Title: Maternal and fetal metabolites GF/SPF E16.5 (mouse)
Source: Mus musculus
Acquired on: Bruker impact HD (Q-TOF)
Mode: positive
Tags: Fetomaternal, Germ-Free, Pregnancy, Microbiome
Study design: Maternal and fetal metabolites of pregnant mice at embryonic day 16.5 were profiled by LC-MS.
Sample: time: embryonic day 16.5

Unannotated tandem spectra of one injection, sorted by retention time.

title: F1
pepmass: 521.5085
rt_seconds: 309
peak_mz: [140.9830, 154.9445, 155.0761, 160.9196, 204.8584, 247.9336, 254.1188, 293.9505, 302.1807, 342.0379, 350.0130, 364.8942, 381.9794, 387.9244, 395.4792, 402.0519, 427.0478, 473.5480, 479.0039, 489.4727, 495.6527, 497.7928, 498.4932, 498.9830, 502.5972, 507.4908, 518.7831, 519.0119]
RelativeIntensity: [10, 9, 12, 9, 9, 17, 9, 11, 9, 10, 9, 10, 11, 12, 12, 9, 11, 11, 10, 25, 9, 9, 100, 15, 10, 55, 14, 12]

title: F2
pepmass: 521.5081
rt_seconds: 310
peak_mz: [258.9667, 282.9360, 296.9735, 312.9655, 321.1795, 321.9095, 350.9015, 399.0417, 411.8480, 423.4286, 442.9910, 443.4940, 451.4942, 451.9925, 454.9283, 468.9810, 478.1779, 484.0012, 489.4926, 489.9948, 498.4890, 498.9855, 499.4911, 501.8805, 507.4958, 509.9661, 510.0076, 515.0307]
RelativeIntensity: [8, 7, 7, 7, 11, 8, 7, 8, 7, 7, 10, 8, 9, 7, 10, 8, 7, 11, 7, 7, 100, 15, 7, 7, 73, 7, 16, 7]

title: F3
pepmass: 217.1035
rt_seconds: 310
peak_mz: [113.9806, 131.9715, 132.9466, 140.0008, 140.0296, 140.9945, 150.9649, 155.9676, 158.0133, 159.0044, 165.9947, 174.9529, 175.0266, 176.0260, 192.9734, 193.0000, 194.9455, 194.9924, 195.0129, 209.0334, 217.1055]
RelativeIntensity: [5, 6, 4, 3, 7, 5, 9, 7, 6, 8, 4, 3, 8, 6, 8, 7, 9, 7, 5, 5, 100]

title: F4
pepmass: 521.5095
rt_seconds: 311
peak_mz: [140.9972, 156.1342, 203.9575, 241.9509, 271.0264, 297.0554, 325.1860, 335.9296, 344.0563, 386.9913, 421.3029, 428.0601, 442.4806, 444.4929, 451.0414, 451.4911, 481.1049, 481.9984, 489.4866, 489.7532, 491.4608, 498.4917, 498.7399, 498.7695, 498.9916, 507.4998, 507.9918, 510.0237]
RelativeIntensity: [8, 8, 9, 9, 9, 8, 8, 8, 9, 9, 11, 8, 8, 8, 11, 9, 8, 10, 8, 9, 14, 100, 9, 9, 13, 80, 13, 12]

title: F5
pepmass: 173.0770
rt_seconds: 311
peak_mz: [89.0161, 100.9423, 108.9138, 115.9628, 119.0448, 121.0064, 130.9577, 131.9286, 131.9995, 132.8893, 133.9611, 142.9608, 143.9745, 149.9414, 149.9587, 150.0145, 150.9494, 150.9685, 154.1298, 167.0096, 169.9508, 173.0764]
RelativeIntensity: [7, 8, 5, 6, 5, 17, 7, 22, 6, 4, 8, 7, 6, 15, 8, 6, 7, 7, 8, 7, 4, 100]

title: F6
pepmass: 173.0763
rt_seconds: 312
peak_mz: [100.9871, 117.0672, 125.9945, 126.9250, 126.9646, 130.9561, 130.9844, 131.0689, 131.9272, 132.0097, 133.0019, 140.0190, 149.9399, 150.0085, 155.9675, 156.9795, 167.0081, 173.0770]
RelativeIntensity: [6, 15, 5, 4, 7, 6, 5, 6, 26, 10, 7, 17, 13, 15, 6, 9, 5, 100]

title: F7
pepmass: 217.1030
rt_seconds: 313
peak_mz: [84.9582, 92.9001, 98.9711, 116.9864, 128.9852, 133.9222, 159.0483, 164.9941, 169.0380, 172.0749, 173.9808, 174.9892, 177.0050, 180.0223, 181.0842, 184.9585, 191.0017, 193.0027, 208.9784, 217.1037]
RelativeIntensity: [5, 5, 12, 17, 7, 9, 5, 8, 7, 9, 4, 4, 7, 4, 8, 5, 10, 6, 9, 100]

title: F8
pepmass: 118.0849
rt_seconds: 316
peak_mz: [76.9325, 98.9765, 103.0184, 106.0217, 107.0194, 118.0859]
RelativeIntensity: [7, 13, 11, 10, 9, 100]

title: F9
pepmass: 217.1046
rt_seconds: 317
peak_mz: [114.9471, 116.9825, 126.9732, 132.9580, 133.9670, 134.9659, 135.9795, 139.9971, 140.9964, 155.9749, 158.0105, 165.9964, 176.0257, 177.0061, 190.0758, 190.1130, 191.9924, 193.0122, 209.9790, 214.0189, 217.1041]
RelativeIntensity: [7, 7, 11, 7, 12, 9, 10, 14, 8, 13, 8, 5, 8, 9, 8, 4, 8, 9, 6, 9, 100]

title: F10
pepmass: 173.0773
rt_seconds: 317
peak_mz: [88.0135, 90.9751, 112.0043, 120.9819, 121.0060, 121.9642, 131.9273, 132.0013, 132.9591, 140.0270, 149.0063, 149.9383, 150.0212, 153.0470, 155.9655, 167.9685, 173.0770]
RelativeIntensity: [8, 13, 9, 7, 8, 8, 17, 28, 21, 12, 15, 26, 17, 12, 9, 10, 100]

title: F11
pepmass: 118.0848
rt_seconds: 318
peak_mz: [76.9268, 97.0286, 98.9706, 118.0851]
RelativeIntensity: [4, 9, 5, 100]

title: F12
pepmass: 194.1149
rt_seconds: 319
peak_mz: [83.0825, 107.9566, 133.0874, 135.0447, 148.0045, 152.9427, 170.9073, 170.9562, 174.9941, 188.0224, 194.1162]
RelativeIntensity: [4, 11, 8, 41, 11, 8, 8, 7, 6, 4, 100]

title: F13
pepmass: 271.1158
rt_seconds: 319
peak_mz: [100.0753, 136.0620, 154.9997, 184.0026, 193.0076, 195.1411, 201.0068, 203.0266, 206.1207, 207.0366, 209.0031, 221.0500, 223.0586, 230.9628, 247.1201, 249.0676, 269.0968]
RelativeIntensity: [54, 65, 76, 51, 62, 95, 46, 73, 54, 54, 46, 65, 84, 76, 54, 100, 65]

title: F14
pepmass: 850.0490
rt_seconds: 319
peak_mz: [195.1097, 302.1054, 308.9920, 319.9393, 357.9826, 358.2615, 420.9973, 431.9394, 442.9688, 470.7592, 470.8591, 507.9067, 554.9058, 575.4350, 586.7111, 636.8875, 675.9862, 680.9807, 688.0178, 710.3409, 712.5212, 717.8322, 795.5665, 808.0031, 809.0137, 846.4448, 846.8429, 850.0437]
RelativeIntensity: [8, 8, 9, 10, 11, 8, 8, 11, 8, 8, 9, 9, 8, 11, 10, 9, 26, 9, 11, 13, 9, 9, 10, 100, 32, 9, 10, 80]

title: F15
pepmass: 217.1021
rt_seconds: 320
peak_mz: [93.0693, 98.9747, 134.8861, 139.9980, 144.0956, 146.9894, 150.9597, 152.9699, 157.0820, 160.0633, 162.0708, 165.0031, 173.9940, 174.9727, 177.0019, 181.0293, 192.0036, 194.9820, 207.9345, 217.1044]
RelativeIntensity: [6, 7, 5, 5, 10, 7, 6, 7, 6, 7, 4, 6, 7, 5, 5, 18, 6, 10, 7, 100]

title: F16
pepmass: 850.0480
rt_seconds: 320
peak_mz: [141.0996, 150.0561, 236.9826, 237.9777, 252.1787, 255.1134, 263.0793, 384.9737, 420.7155, 426.8399, 491.1822, 543.9713, 548.8819, 556.7404, 563.9727, 655.3344, 655.9839, 669.8475, 675.9868, 695.9559, 701.9111, 719.4747, 733.0261, 747.4587, 808.0006, 809.0068, 836.0075, 846.9482]
RelativeIntensity: [5, 4, 5, 4, 3, 5, 4, 4, 4, 4, 3, 5, 8, 4, 5, 4, 4, 4, 6, 4, 4, 5, 4, 3, 100, 16, 4, 5]

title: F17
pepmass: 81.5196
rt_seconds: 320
peak_mz: [76.5128, 79.0175]
RelativeIntensity: [9, 100]

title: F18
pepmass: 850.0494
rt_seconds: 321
peak_mz: [171.1109, 215.0781, 248.1518, 248.9215, 401.1705, 410.1966, 443.4713, 450.3431, 452.9605, 503.7643, 543.9705, 554.7974, 563.9692, 583.9670, 616.4239, 646.9248, 648.1344, 655.9559, 675.9845, 693.1850, 750.4722, 752.8271, 757.8906, 774.9526, 807.9145, 807.9987, 809.0065, 850.0564]
RelativeIntensity: [5, 5, 7, 6, 5, 5, 5, 6, 6, 5, 8, 5, 12, 5, 5, 5, 6, 7, 13, 5, 6, 6, 6, 6, 7, 100, 24, 15]

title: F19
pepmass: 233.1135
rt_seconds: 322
peak_mz: [141.9559, 149.0139, 169.0046, 170.0652, 172.0324, 178.0129, 191.9501, 192.0056, 192.9104, 195.0298, 200.9933, 201.0774, 203.0079, 203.0895, 203.1312, 205.0671, 216.9634, 223.0123, 229.9606, 233.1138]
RelativeIntensity: [5, 4, 5, 7, 9, 9, 8, 7, 6, 8, 6, 7, 6, 7, 7, 8, 13, 5, 9, 100]

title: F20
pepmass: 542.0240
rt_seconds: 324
peak_mz: [168.9777, 267.9655, 321.9742, 330.9432, 379.9156, 395.4862, 399.2180, 418.8861, 431.9411, 433.4810, 451.4920, 451.9868, 454.9359, 475.0010, 489.4830, 489.9908, 491.1805, 498.4923, 498.9911, 500.9990, 501.4748, 507.3610, 507.4971, 508.0230, 509.9529, 510.0010, 510.5152, 518.9994]
RelativeIntensity: [15, 9, 12, 9, 8, 41, 11, 9, 14, 24, 11, 8, 12, 9, 17, 9, 10, 93, 13, 14, 9, 14, 100, 12, 11, 48, 12, 17]

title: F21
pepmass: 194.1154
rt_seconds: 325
peak_mz: [124.0484, 125.0822, 126.0389, 130.9997, 131.9308, 135.0424, 138.0020, 152.9534, 153.0920, 160.0366, 162.0521, 165.0136, 169.9633, 169.9922, 170.9400, 177.0217, 186.9495, 194.1158]
RelativeIntensity: [7, 7, 12, 6, 6, 37, 10, 10, 7, 8, 7, 5, 5, 6, 6, 7, 7, 100]

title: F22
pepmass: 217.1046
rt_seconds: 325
peak_mz: [116.9871, 134.9605, 136.9794, 152.9704, 156.9980, 157.0524, 158.0076, 160.0835, 169.9887, 173.9883, 174.9680, 175.9901, 176.9741, 186.9663, 191.9920, 192.9924, 195.0562, 200.0581, 201.0760, 212.9822, 217.1036]
RelativeIntensity: [7, 4, 7, 4, 11, 7, 8, 5, 6, 8, 4, 5, 4, 6, 3, 14, 4, 7, 5, 6, 100]

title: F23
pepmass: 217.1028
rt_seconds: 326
peak_mz: [98.9725, 109.0951, 115.9493, 122.0983, 133.9255, 133.9611, 134.0088, 134.9563, 141.0885, 151.9310, 152.9320, 153.0142, 154.9347, 155.9746, 158.9853, 165.0056, 173.0116, 173.9566, 174.9592, 175.0195, 176.9537, 176.9892, 177.0161, 192.9758, 193.9917, 197.0133, 200.1362, 217.1037]
RelativeIntensity: [5, 8, 4, 10, 4, 7, 8, 4, 9, 5, 5, 10, 4, 4, 6, 5, 10, 7, 6, 8, 6, 6, 9, 10, 7, 7, 7, 100]

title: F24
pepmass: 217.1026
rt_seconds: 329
peak_mz: [91.9463, 93.0731, 98.9746, 105.0345, 116.0011, 129.9627, 130.9892, 133.9303, 133.9710, 140.9932, 155.9682, 158.0123, 166.9434, 169.0585, 173.9815, 174.0576, 174.9855, 176.9661, 181.2099, 181.9369, 186.0888, 191.1087, 200.2018, 204.0838, 206.0237, 208.9310, 217.1037]
RelativeIntensity: [6, 7, 16, 7, 6, 5, 4, 3, 6, 7, 5, 4, 6, 5, 5, 5, 7, 3, 6, 5, 5, 5, 8, 10, 9, 5, 100]

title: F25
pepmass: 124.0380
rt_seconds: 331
peak_mz: [78.0345, 80.0517, 81.9369, 111.0047, 113.9634, 124.0381]
RelativeIntensity: [1, 1, 1, 1, 12, 100]

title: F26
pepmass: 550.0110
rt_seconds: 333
peak_mz: [115.9600, 232.9177, 233.9363, 304.9322, 341.9513, 355.0265, 362.9126, 366.8417, 384.0013, 409.4908, 412.9485, 418.5063, 428.9942, 435.0112, 442.4843, 454.2033, 463.4964, 467.9503, 519.0043, 519.5156, 519.9990, 525.9897, 526.4958, 526.9885, 527.4990, 531.5047, 533.0549, 540.4960]
RelativeIntensity: [15, 12, 17, 11, 13, 11, 11, 13, 11, 12, 12, 11, 11, 12, 11, 11, 13, 11, 19, 17, 14, 11, 22, 100, 38, 40, 17, 16]

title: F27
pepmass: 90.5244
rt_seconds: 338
peak_mz: [77.9982, 79.0159, 87.0036, 88.0229]
RelativeIntensity: [34, 14, 100, 29]

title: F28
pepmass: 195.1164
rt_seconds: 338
peak_mz: [76.9688, 89.0660, 113.9404, 115.9572, 116.1294, 125.0339, 131.9469, 133.0972, 135.0446, 136.0440, 142.9518, 151.0957, 153.9403, 155.9461, 155.9693, 184.9898, 188.9465, 195.1162]
RelativeIntensity: [6, 10, 6, 8, 4, 6, 6, 10, 10, 13, 6, 7, 8, 8, 8, 4, 6, 100]

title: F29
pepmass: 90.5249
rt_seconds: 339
peak_mz: [77.9989, 79.0174, 82.9969, 87.0031, 88.0017, 88.0222, 89.0115]
RelativeIntensity: [26, 18, 9, 100, 9, 18, 6]

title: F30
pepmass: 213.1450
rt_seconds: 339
peak_mz: [80.9482, 84.9593, 89.0599, 125.9814, 129.9331, 130.9974, 131.9194, 132.9568, 143.9935, 149.9424, 150.9678, 175.1158, 187.1253, 190.1149, 190.9888, 191.9662, 195.0162, 195.1152, 208.0201, 213.1428]
RelativeIntensity: [14, 10, 14, 5, 10, 14, 11, 10, 10, 10, 23, 17, 9, 17, 9, 16, 10, 10, 17, 100]

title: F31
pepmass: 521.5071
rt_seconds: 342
peak_mz: [101.9812, 135.0044, 156.9897, 186.1115, 200.8887, 211.9390, 221.8738, 228.9151, 250.9089, 314.2663, 334.9444, 380.6578, 395.1766, 434.4518, 460.1451, 480.4786, 486.9615, 488.0244, 489.4898, 498.4908, 498.7336, 498.9955, 507.4979, 507.9993, 509.0131, 510.0029, 510.5088, 514.0253]
RelativeIntensity: [10, 11, 11, 12, 12, 12, 11, 12, 10, 12, 12, 14, 20, 15, 11, 11, 12, 18, 17, 100, 11, 29, 66, 12, 12, 33, 25, 15]

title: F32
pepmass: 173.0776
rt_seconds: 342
peak_mz: [88.9489, 104.9840, 117.0664, 121.0069, 125.0958, 130.9986, 131.9281, 132.0025, 140.9579, 148.9957, 149.9349, 149.9619, 153.0797, 156.9656, 158.0594, 165.9710, 173.0779]
RelativeIntensity: [6, 7, 8, 8, 13, 7, 22, 12, 6, 5, 8, 7, 9, 6, 13, 10, 100]

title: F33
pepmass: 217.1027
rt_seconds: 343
peak_mz: [95.0173, 98.9746, 105.0301, 110.0057, 111.1306, 112.9219, 133.9313, 140.0015, 142.9528, 143.9577, 146.0548, 158.0085, 159.9998, 171.9888, 173.9589, 173.9855, 174.9586, 176.9725, 181.0270, 192.9758, 194.0742, 195.9658, 199.1265, 204.0187, 217.1040]
RelativeIntensity: [9, 8, 12, 6, 10, 7, 13, 8, 8, 13, 9, 9, 7, 7, 8, 8, 13, 29, 9, 6, 9, 7, 8, 9, 100]

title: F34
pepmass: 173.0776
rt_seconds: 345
peak_mz: [90.9012, 108.9140, 114.9314, 116.9719, 121.0060, 127.9786, 131.9257, 132.0005, 133.9650, 147.0002, 149.0058, 149.9371, 149.9588, 150.0167, 150.9379, 153.9790, 155.0891, 173.0762]
RelativeIntensity: [5, 6, 8, 8, 6, 7, 13, 13, 11, 11, 6, 18, 7, 9, 10, 7, 11, 100]

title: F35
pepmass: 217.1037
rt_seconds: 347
peak_mz: [80.9476, 81.0702, 98.9768, 114.9441, 115.0485, 116.1046, 129.0682, 133.0657, 135.8974, 140.0026, 140.9504, 140.9984, 146.9956, 150.9739, 158.0144, 158.9282, 166.0669, 176.9289, 176.9732, 177.0053, 182.0055, 182.0327, 193.9987, 204.0495, 217.1024]
RelativeIntensity: [6, 10, 8, 4, 10, 6, 5, 12, 5, 7, 5, 6, 8, 6, 7, 9, 8, 3, 6, 8, 8, 8, 6, 10, 100]

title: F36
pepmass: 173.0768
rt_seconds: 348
peak_mz: [126.0260, 127.1083, 130.0615, 132.0020, 133.9257, 134.9633, 142.9562, 148.0774, 149.0036, 149.9394, 149.9608, 150.0070, 152.0496, 152.1543, 157.9874, 159.0926, 165.0001, 168.9482, 173.0784]
RelativeIntensity: [14, 8, 12, 40, 10, 8, 8, 13, 16, 16, 15, 15, 13, 4, 13, 10, 14, 12, 100]

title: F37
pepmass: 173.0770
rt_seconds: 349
peak_mz: [121.0148, 130.9828, 131.9311, 132.0068, 149.0052, 159.0043, 170.0269, 170.0668, 173.0785]
RelativeIntensity: [14, 8, 13, 21, 10, 5, 8, 8, 100]

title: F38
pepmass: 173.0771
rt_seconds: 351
peak_mz: [84.9599, 88.0123, 97.9917, 127.9790, 130.9901, 131.9275, 131.9995, 132.9573, 140.0291, 149.9353, 149.9613, 150.0134, 151.0791, 151.9444, 157.1127, 167.9530, 167.9825, 171.0051, 173.0768]
RelativeIntensity: [8, 16, 9, 6, 14, 35, 17, 20, 5, 26, 9, 25, 10, 8, 7, 9, 10, 7, 100]

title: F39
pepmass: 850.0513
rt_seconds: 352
peak_mz: [84.0801, 179.1348, 201.1174, 243.0519, 245.9344, 254.0208, 254.9676, 274.0618, 339.9325, 410.6758, 447.8669, 460.9735, 465.3004, 543.9654, 575.9202, 590.8868, 607.8549, 622.5373, 659.0362, 675.9864, 693.9956, 710.0411, 741.0249, 807.9967, 809.0043, 819.2388, 847.3607, 850.0480]
RelativeIntensity: [8, 6, 7, 6, 6, 8, 6, 8, 9, 8, 10, 6, 7, 8, 6, 8, 6, 7, 6, 11, 6, 8, 7, 100, 18, 15, 6, 52]

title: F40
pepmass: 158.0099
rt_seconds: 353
peak_mz: [97.0656, 98.9735, 115.9665, 116.9711, 133.9632, 134.9686, 135.9461, 140.1441]
RelativeIntensity: [12, 100, 11, 12, 10, 6, 11, 5]

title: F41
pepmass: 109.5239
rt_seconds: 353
peak_mz: [77.0021, 77.9986, 81.9386, 95.0123, 96.0059, 97.9999, 100.0370]
RelativeIntensity: [60, 52, 44, 100, 65, 54, 58]

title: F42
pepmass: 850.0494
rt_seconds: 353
peak_mz: [80.9461, 129.1018, 164.9579, 167.0774, 169.0911, 243.0837, 244.1319, 403.1182, 420.8800, 421.9845, 430.8968, 496.9353, 505.8140, 619.1163, 660.0447, 676.9799, 688.9272, 692.2360, 697.3217, 753.8219, 782.4102, 786.3959, 787.6501, 807.9985, 809.0294, 845.6396, 847.7386, 850.0374]
RelativeIntensity: [4, 6, 5, 4, 5, 5, 4, 6, 4, 4, 4, 10, 8, 4, 4, 5, 4, 5, 5, 5, 5, 4, 5, 100, 5, 4, 6, 40]

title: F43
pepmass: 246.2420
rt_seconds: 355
peak_mz: [84.9564, 128.0064, 133.0657, 149.0969, 158.9720, 168.9861, 177.0138, 180.9987, 182.0112, 184.0682, 203.9755, 208.9783, 219.0240, 222.0010, 228.2307, 244.1976, 246.2440]
RelativeIntensity: [12, 10, 5, 6, 7, 7, 7, 15, 11, 13, 9, 8, 8, 9, 8, 8, 100]

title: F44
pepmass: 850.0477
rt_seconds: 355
peak_mz: [164.9577, 207.9015, 228.0875, 240.1116, 268.9993, 269.1373, 299.9307, 335.9936, 361.1736, 518.6331, 560.7249, 561.8347, 565.2097, 572.8549, 594.5043, 609.2507, 621.0813, 635.9454, 644.4438, 675.9892, 684.8300, 693.9760, 720.9828, 750.7932, 807.8936, 807.9981, 808.9973, 850.0421]
RelativeIntensity: [7, 9, 7, 6, 6, 6, 6, 6, 6, 7, 6, 9, 6, 7, 8, 6, 6, 7, 6, 12, 8, 7, 6, 7, 10, 100, 12, 37]

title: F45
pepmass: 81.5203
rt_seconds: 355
peak_mz: [76.5154, 79.0175]
RelativeIntensity: [25, 100]

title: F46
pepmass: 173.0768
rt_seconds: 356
peak_mz: [85.0119, 88.0145, 97.0640, 97.9894, 117.0310, 125.9825, 127.0842, 131.1188, 131.9068, 131.9297, 132.0049, 133.9250, 149.9365, 149.9602, 149.9995, 150.0123, 151.8920, 154.9644, 155.9686, 158.8896, 173.0768]
RelativeIntensity: [8, 6, 7, 4, 8, 6, 4, 8, 6, 34, 22, 7, 13, 7, 7, 8, 5, 6, 7, 5, 100]

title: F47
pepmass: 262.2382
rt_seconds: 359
peak_mz: [87.0833, 135.0719, 151.0469, 177.0044, 177.0275, 209.0853, 214.2170, 219.9937, 230.1245, 241.9972, 262.2379]
RelativeIntensity: [14, 9, 9, 11, 10, 6, 24, 11, 16, 9, 100]

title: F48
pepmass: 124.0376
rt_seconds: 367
peak_mz: [78.0322, 80.0516, 83.0421, 88.0193, 100.0117, 101.9890, 109.9418, 113.9627, 124.0377]
RelativeIntensity: [5, 2, 2, 2, 2, 2, 1, 12, 100]

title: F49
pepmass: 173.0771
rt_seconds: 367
peak_mz: [90.9041, 130.9993, 131.9264, 133.9251, 137.9548, 139.9935, 149.9627, 150.0186, 155.9693, 173.0779]
RelativeIntensity: [12, 7, 23, 6, 5, 7, 8, 11, 6, 100]

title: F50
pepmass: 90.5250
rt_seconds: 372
peak_mz: [77.9985, 79.0180, 79.0789, 82.9956, 87.0038, 88.0024, 88.0218, 89.0128]
RelativeIntensity: [44, 26, 6, 8, 100, 10, 7, 6]

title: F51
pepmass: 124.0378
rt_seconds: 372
peak_mz: [78.0318, 96.0384, 100.9405, 113.9627, 124.0378]
RelativeIntensity: [2, 2, 2, 3, 100]
